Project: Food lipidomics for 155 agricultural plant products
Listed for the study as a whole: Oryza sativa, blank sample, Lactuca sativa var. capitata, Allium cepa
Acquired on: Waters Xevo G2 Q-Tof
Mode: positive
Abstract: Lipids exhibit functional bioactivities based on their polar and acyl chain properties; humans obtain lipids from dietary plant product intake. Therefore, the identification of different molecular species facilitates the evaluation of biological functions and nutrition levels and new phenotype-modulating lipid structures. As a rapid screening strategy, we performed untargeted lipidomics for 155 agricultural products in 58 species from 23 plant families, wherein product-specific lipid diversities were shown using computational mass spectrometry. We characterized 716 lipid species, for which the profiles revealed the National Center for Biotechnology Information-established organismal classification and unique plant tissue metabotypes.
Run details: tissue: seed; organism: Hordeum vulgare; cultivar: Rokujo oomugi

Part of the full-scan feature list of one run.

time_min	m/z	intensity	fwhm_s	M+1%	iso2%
5.22	127.079	6.1e2	13	-	-
5.25	681.582	2.1e3	9	-	-
5.25	169.090	1.4e3	15	-	-
5.25	783.576	8.8e2	15	-	-
5.25	682.564	8.8e2	8	-	-
5.25	195.132	8.7e2	15	-	-
5.28	614.543	8.5e2	11	-	-
5.28	740.624	6.9e2	10	-	-
5.32	211.135	1.9e3	63	-	-
5.32	920.746	1.8e3	15	-	-
5.32	188.960	1.5e3	106	-	-
5.32	951.728	1.4e3	10	-	-
5.32	269.250	7.3e2	22	-	-
5.36	185.119	1.1e3	16	-	-
5.36	193.145	1.0e3	25	-	-
5.36	706.599	9.3e2	8	-	-
5.36	620.534	7.0e2	8	-	-
5.36	828.664	6.8e2	10	-	-
5.36	260.157	5.8e2	12	-	-
5.38	664.582	1.4e3	8	-	-
5.38	444.403	1.0e3	6	-	-
5.38	598.544	1.0e3	10	-	-
5.38	155.108	7.8e2	30	-	-
5.38	924.749	6.0e2	12	-	-
5.40	680.616	2.0e3	4	-	-
5.40	910.719	1.5e3	12	-	-
5.40	950.793	1.3e3	5	-	-
5.40	654.597	1.1e3	8	-	-
5.40	844.600	1.1e3	8	-	-
5.40	199.171	7.3e2	12	-	-
5.40	678.539	6.7e2	4	-	-
5.41	650.566	1.8e3	10	-	-
5.41	944.744	1.6e3	14	-	-
5.41	869.726	1.3e3	15	-	-
5.41	903.729	6.2e2	14	-	-
5.42	619.533	1.4e3	7	-	-
5.42	921.757	9.9e2	23	-	-
5.42	183.100	8.3e2	15	-	-
5.42	193.152	7.8e2	8	-	-
5.42	679.596	6.7e2	8	-	-
5.42	1049.816	6.7e2	4	64	-
5.43	945.773	2.0e3	10	-	-
5.43	664.589	1.1e3	5	-	-
5.43	509.496	9.4e2	8	-	-
5.43	590.544	9.3e2	3	-	-
5.43	274.162	8.8e2	17	-	-
5.43	141.090	7.5e2	5	-	-
5.43	1053.739	7.1e2	2	-	-
5.43	918.762	6.0e2	7	-	-
5.44	758.560	1.9e3	12	-	-
5.44	945.759	1.9e3	8	-	-
5.44	925.694	1.6e3	6	67	-
5.44	427.380	1.4e3	3	-	-
5.44	662.570	1.4e3	4	-	-
5.44	188.964	8.6e2	12	-	-
5.44	699.640	8.5e2	6	-	-
5.45	920.759	1.4e3	6	-	-
5.45	157.086	1.2e3	7	-	-
5.45	225.113	6.9e2	9	-	-
5.45	892.689	6.3e2	6	-	-
5.46	920.729	1.6e3	5	-	-
5.46	1079.761	1.5e3	8	-	-
5.46	911.720	9.9e2	4	-	-
5.46	869.693	9.7e2	3	-	-
5.46	877.734	9.5e2	7	75	-
5.46	209.119	9.1e2	6	-	-
5.46	262.167	6.3e2	7	-	-
5.48	190.958	1.8e3	58	-	-
5.48	866.686	1.3e3	6	-	-
5.48	420.321	1.1e3	28	-	-
5.48	910.700	1.0e3	3	-	-
5.48	950.816	8.6e2	2	-	-
5.48	663.579	5.9e2	7	-	-
5.48	789.670	5.7e2	6	-	-
5.49	211.133	1.5e3	7	-	-
5.49	967.749	1.5e3	6	-	-
5.49	187.100	8.8e2	6	-	-
5.49	201.114	8.6e2	67	-	-
5.49	245.142	8.5e2	7	-	-
5.49	570.518	8.1e2	3	-	-
5.49	698.623	7.7e2	6	-	-
5.49	967.732	1.5e3	5	57	-
5.49	313.271	1.5e3	12	-	-
5.49	614.575	1.1e3	4	-	-
5.49	950.726	9.9e2	4	-	-
5.49	1080.761	9.9e2	3	-	-
5.49	450.346	7.9e2	5	-	-
5.49	288.180	7.0e2	4	-	-
5.49	139.050	6.5e2	5	-	-
5.50	123.082	1.2e3	18	-	-
5.50	608.478	9.9e2	7	-	-
5.50	867.678	8.1e2	3	-	-
5.50	207.160	7.0e2	6	-	-
5.50	628.582	5.7e2	4	-	-
5.51	943.707	1.0e3	7	-	-
5.51	253.144	7.2e2	16	-	-
5.51	253.181	6.7e2	15	-	-
5.51	156.113	5.8e2	5	-	-
5.52	227.132	1.3e3	6	-	-
5.52	129.104	1.1e3	5	-	-
5.52	662.564	8.0e2	6	-	-
5.52	167.107	6.3e2	5	-	-
5.53	227.128	1.9e3	64	-	-
5.53	933.715	6.7e2	12	-	-
5.53	931.807	6.4e2	9	-	-
5.55	569.514	1.8e3	10	-	-
5.55	427.376	1.6e3	7	19	-
5.55	684.202	1.2e3	6	-	-
5.55	255.158	7.7e2	10	-	-
5.55	1048.753	6.7e2	6	-	-
5.55	944.773	5.9e2	9	-	-
5.57	627.574	1.9e3	4	-	-
5.57	339.291	1.4e3	9	-	-
5.57	601.557	8.1e2	6	-	-
5.57	641.583	7.9e2	16	-	-
5.57	613.472	7.8e2	6	-	-
5.57	969.790	7.6e2	13	-	-
5.57	213.111	7.1e2	7	-	-
5.57	246.175	6.4e2	7	-	-
5.60	654.594	1.9e3	8	-	-
5.60	903.745	1.8e3	18	-	-
5.60	171.149	1.2e3	17	-	-
5.60	251.186	1.1e3	6	-	-
5.60	371.317	6.8e2	10	-	-
5.60	237.180	6.5e2	7	-	-
5.63	758.575	1.3e3	20	49	-
5.63	782.568	1.0e3	7	-	-
5.65	868.704	6.8e2	16	-	-
5.69	1041.712	1.7e3	8	-	-
5.69	188.959	1.6e3	41	-	-
5.69	1110.652	1.6e3	7	-	-
5.69	1060.805	1.6e3	7	-	-
5.69	932.783	1.3e3	9	-	-
5.69	1034.793	9.5e2	8	-	-
5.69	599.503	8.6e2	7	-	-
5.69	931.792	8.2e2	9	-	-
5.69	157.090	8.1e2	35	-	-
5.69	868.660	7.4e2	15	-	-
5.69	261.150	7.0e2	15	-	-
5.69	239.123	6.8e2	11	-	-
5.72	951.722	1.8e3	9	-	-
5.72	251.181	1.3e3	8	-	-
5.72	211.136	1.1e3	14	-	-
5.72	229.145	7.8e2	23	-	-
5.74	205.088	8.4e2	30	-	-
5.74	155.111	6.8e2	9	-	-
5.74	119.090	6.0e2	21	-	-
5.74	123.080	5.8e2	16	-	-
5.76	171.153	1.2e3	6	-	-
5.76	465.465	8.1e2	9	-	-
5.76	225.114	6.4e2	6	-	-
5.76	709.602	5.7e2	2	-	-
5.77	482.495	1.1e3	12	-	-
5.77	244.156	7.4e2	6	-	-
5.78	246.167	7.2e2	13	-	-
5.78	195.128	7.0e2	10	-	-
5.78	269.176	6.7e2	32	-	-
5.78	621.544	6.4e2	8	-	-
5.78	910.709	6.4e2	9	-	-
5.79	151.100	9.5e2	4	-	-
5.80	909.713	1.0e3	11	40	-
5.80	167.109	7.5e2	17	-	-
5.82	903.711	1.1e3	7	-	-
5.82	420.318	1.1e3	5	-	-
5.82	155.108	9.6e2	47	-	-
5.82	708.620	8.0e2	7	-	-
5.82	945.784	7.7e2	2	-	-
5.82	114.091	7.2e2	11	-	-
5.82	942.752	6.9e2	7	-	-
5.83	183.103	1.5e3	66	-	-
5.83	115.077	1.0e3	5	-	-
5.83	1048.797	1.0e3	11	-	-
5.83	974.740	8.1e2	8	81	-
5.83	444.403	7.8e2	8	-	-
5.83	171.105	6.7e2	10	-	-
5.83	1031.757	6.7e2	7	-	-
5.83	117.093	6.4e2	18	-	-
5.84	790.649	1.5e3	8	74	-
5.84	251.187	1.2e3	8	-	-
5.84	970.783	8.0e2	18	-	-
5.84	932.766	7.2e2	5	-	-
5.84	253.146	6.1e2	13	-	-
5.87	420.325	1.3e3	18	-	-
5.87	613.479	9.9e2	9	34	-
5.87	946.786	8.1e2	12	-	-
5.87	907.724	7.1e2	4	-	-
5.87	141.094	7.0e2	25	-	-
5.87	225.111	5.9e2	15	-	-
5.89	1086.650	1.7e3	7	-	-
5.89	816.661	1.6e3	10	64	-
5.89	1065.827	8.0e2	7	-	-
5.89	139.077	5.9e2	18	-	-
5.91	575.503	1.7e3	6	-	-
5.91	878.750	1.1e3	11	77	54
5.91	879.735	8.9e2	8	69	-
5.91	828.648	7.1e2	16	-	-
5.91	111.081	6.2e2	25	-	-
5.91	1053.838	6.1e2	14	-	-
5.93	946.755	1.3e3	5	-	-
5.93	964.796	8.0e2	12	-	-
5.93	1010.759	8.0e2	10	-	-
5.96	1024.808	1.9e3	8	-	-
5.96	190.962	1.1e3	10	-	-
5.96	466.470	8.8e2	11	-	-
5.96	225.146	7.6e2	17	-	-
5.96	129.097	6.5e2	10	-	-
5.99	171.149	1.1e3	19	-	-
5.99	185.116	8.9e2	14	-	-
5.99	123.081	8.7e2	18	-	-
5.99	209.117	7.6e2	16	-	-
6.02	847.622	1.1e3	5	-	-
6.02	260.150	7.7e2	29	-	-
6.02	207.160	6.2e2	23	-	-
6.02	907.685	5.8e2	10	-	-
6.04	1050.797	9.9e2	9	-	-
6.04	1078.858	8.4e2	9	-	-
6.04	213.113	7.7e2	10	-	-
6.04	991.717	7.4e2	7	-	-
6.04	933.722	7.3e2	9	-	-
6.04	740.641	6.8e2	5	-	-
6.04	141.090	5.9e2	16	-	-
6.04	655.577	5.8e2	6	-	-
6.05	427.379	1.5e3	33	45	-
6.05	1048.711	8.9e2	8	-	-
6.05	1051.816	7.9e2	7	-	-
6.05	229.147	6.4e2	13	-	-
6.07	956.776	1.0e3	9	49	-
6.07	211.136	9.3e2	12	-	-
6.07	949.782	9.1e2	12	-	-
6.07	255.128	7.1e2	10	-	-
6.09	722.606	1.1e3	4	-	-
6.09	595.555	1.0e3	7	-	-
6.09	153.091	6.7e2	33	-	-
6.09	171.101	6.6e2	20	-	-
6.12	944.793	1.8e3	8	-	-
6.12	977.753	1.0e3	3	-	-
6.12	758.569	9.9e2	20	-	-
6.12	804.670	8.3e2	11	-	-
6.12	920.760	8.0e2	16	-	-
6.12	1046.859	7.7e2	7	-	-
6.12	123.928	5.9e2	8	-	-
6.14	958.801	1.4e3	8	-	-
6.14	871.696	1.2e3	9	-	-
6.14	1052.778	9.9e2	8	-	-
6.14	974.807	8.4e2	12	-	-
6.14	913.758	8.0e2	10	-	-
6.14	269.138	6.0e2	13	-	-
6.15	696.653	1.5e3	6	-	-
6.15	1000.813	1.1e3	8	-	-
6.15	870.668	1.0e3	9	-	-
6.15	211.133	8.9e2	11	-	-
6.15	195.120	7.0e2	18	-	-
6.16	945.771	1.3e3	15	-	-
6.16	1048.806	1.2e3	10	-	-
6.16	858.737	9.9e2	11	-	-
6.16	875.714	7.8e2	10	45	-
6.18	828.644	1.9e3	6	34	-
6.18	861.663	1.5e3	8	-	-
6.18	420.320	1.3e3	23	-	-
6.18	1046.789	1.1e3	5	-	-
6.18	215.131	6.8e2	9	-	-
6.18	1020.789	6.5e2	9	-	-
6.21	862.683	1.1e3	4	-	-
6.21	859.710	9.9e2	8	-	-
6.21	925.693	9.0e2	10	-	-
6.21	792.675	8.9e2	6	-	-
6.22	898.765	1.8e3	8	56	29
6.22	129.100	7.3e2	6	-	-
6.22	449.337	7.2e2	10	-	-
6.22	444.403	7.2e2	16	-	-
6.24	666.604	1.8e3	10	-	-
6.24	466.466	1.3e3	6	-	-
6.24	823.649	1.2e3	5	-	-
6.24	710.603	8.0e2	5	-	-
6.24	967.750	6.0e2	6	51	-
6.25	945.796	2.0e3	12	-	-
6.25	483.495	1.1e3	25	-	-
6.25	996.771	9.2e2	5	-	-
6.25	839.620	5.8e2	4	-	-
6.27	444.396	6.8e2	4	-	-
6.27	119.089	6.4e2	10	-	-
6.27	1023.697	6.0e2	6	-	-
6.29	924.783	1.0e3	8	-	-
6.29	916.734	6.7e2	6	-	-
6.30	1025.846	9.7e2	8	-	-
6.30	973.786	7.4e2	4	-	-
6.30	835.634	6.7e2	5	-	-
6.31	251.185	1.5e3	18	-	-
6.31	873.730	6.2e2	11	-	-
6.32	1006.787	2.0e3	8	-	-
6.32	926.758	9.9e2	10	-	-
6.34	269.246	1.4e3	7	-	-
6.34	951.760	1.2e3	10	-	-
6.34	690.625	1.1e3	8	-	-
6.34	229.146	9.8e2	6	-	-
6.34	974.812	9.7e2	13	-	-
6.34	931.696	8.0e2	12	-	-
6.36	915.705	1.6e3	11	-	-
6.36	129.103	1.2e3	7	-	-
6.36	952.799	1.2e3	6	-	-
6.36	1022.865	7.8e2	7	-	-
6.36	111.091	7.2e2	5	-	-
6.36	980.816	6.7e2	13	-	-
6.37	895.760	2.0e3	8	48	22
6.37	876.721	9.5e2	8	-	-
6.37	976.834	8.9e2	8	-	-
6.37	130.158	6.9e2	4	-	-
6.37	244.155	6.4e2	20	-	-
6.39	921.799	1.5e3	10	-	-
6.39	889.743	1.1e3	11	-	-
6.39	907.610	8.9e2	9	-	-
6.39	977.818	8.5e2	9	-	-
6.39	931.798	7.7e2	9	-	-
6.39	724.624	7.7e2	6	-	-
6.39	844.720	6.3e2	8	-	-
6.39	449.324	6.2e2	9	-	-
6.41	935.814	1.8e3	8	31	-
6.41	973.799	9.9e2	6	-	-
6.41	371.314	7.9e2	6	-	-
6.41	710.662	6.2e2	7	-	-
6.43	916.705	1.3e3	12	-	-
6.43	928.749	9.5e2	6	-	-
6.43	853.625	8.6e2	6	-	-
6.45	1054.794	9.5e2	9	-	-
6.45	898.776	8.4e2	4	-	-
6.45	999.797	6.5e2	7	-	-
6.47	940.796	1.6e3	8	-	-
6.47	894.762	1.3e3	10	-	-
6.49	978.783	1.6e3	10	53	-
6.49	251.186	1.6e3	6	-	-
6.49	1029.855	6.8e2	9	-	-
6.49	195.125	6.8e2	30	-	-
6.50	399.348	1.2e3	35	-	-
6.50	726.625	1.2e3	5	-	-
6.50	983.775	7.9e2	8	-	-
6.50	123.080	7.4e2	17	-	-
6.50	519.301	7.2e2	7	-	-
6.50	185.119	6.7e2	9	-	-
6.50	861.756	6.0e2	5	-	-
6.51	255.153	1.4e3	4	-	-
6.51	570.533	1.4e3	5	-	-
6.51	709.606	1.1e3	2	-	-
6.51	123.085	8.9e2	7	-	-
6.51	727.647	8.5e2	6	-	-
6.51	731.595	7.8e2	6	-	-
6.51	205.088	6.7e2	11	-	-
6.52	466.469	1.8e3	18	-	-
6.52	188.958	1.6e3	87	-	-
6.52	858.718	1.4e3	5	-	-
6.52	255.157	7.6e2	17	-	-
6.52	1075.821	7.4e2	5	-	-
6.52	260.152	7.1e2	28	-	-
6.52	571.526	6.6e2	4	-	-
6.54	744.605	1.8e3	3	-	-
6.54	171.150	1.2e3	11	-	-
6.54	421.331	7.1e2	6	-	-
6.54	253.142	6.6e2	15	-	-
6.54	758.556	6.0e2	4	-	-
6.55	900.777	1.2e3	6	-	-
6.55	487.449	1.1e3	13	-	-
6.57	745.591	1.2e3	5	-	-
6.57	1004.794	8.9e2	5	-	-
6.57	371.315	8.7e2	10	-	-
6.57	852.730	8.5e2	4	-	-
6.57	139.046	8.2e2	14	-	-
6.57	712.685	1.3e3	8	-	-
6.57	211.133	1.2e3	44	-	-
6.57	151.098	1.0e3	30	-	-
6.57	288.185	7.1e2	15	-	-
6.59	623.588	1.9e3	5	-	-
6.59	251.183	1.6e3	10	-	-
6.59	904.778	7.4e2	7	-	-
6.59	182.189	7.1e2	5	-	-
6.59	1178.830	6.8e2	4	-	-
6.61	195.121	8.5e2	9	-	-
6.63	940.798	1.7e3	7	86	-
6.63	1029.765	1.5e3	6	-	-
6.63	1002.827	1.1e3	10	-	-
6.63	923.804	1.0e3	6	-	-
6.63	851.706	1.0e3	10	-	-
6.63	129.101	8.8e2	13	-	-
6.63	1056.776	7.6e2	10	-	-
6.63	968.796	5.9e2	6	-	-
6.63	449.349	5.8e2	5	-	-
6.63	185.115	5.8e2	10	-	-
6.65	1030.803	1.8e3	5	52	-
6.65	983.806	1.1e3	7	-	-
6.65	832.230	7.0e2	7	60	-
6.65	914.657	6.9e2	7	-	-
6.67	898.724	1.4e3	9	-	-
6.67	891.695	9.6e2	6	-	-
6.67	1006.789	8.5e2	6	-	-
6.68	928.788	1.6e3	5	-	-
6.68	1028.847	1.4e3	7	63	-
6.68	983.779	1.2e3	7	-	-
6.68	895.744	9.6e2	11	-	-
6.68	714.642	8.0e2	8	-	-
6.68	932.831	7.0e2	5	-	-
6.70	874.747	1.4e3	11	64	-
6.70	283.155	8.6e2	9	-	-
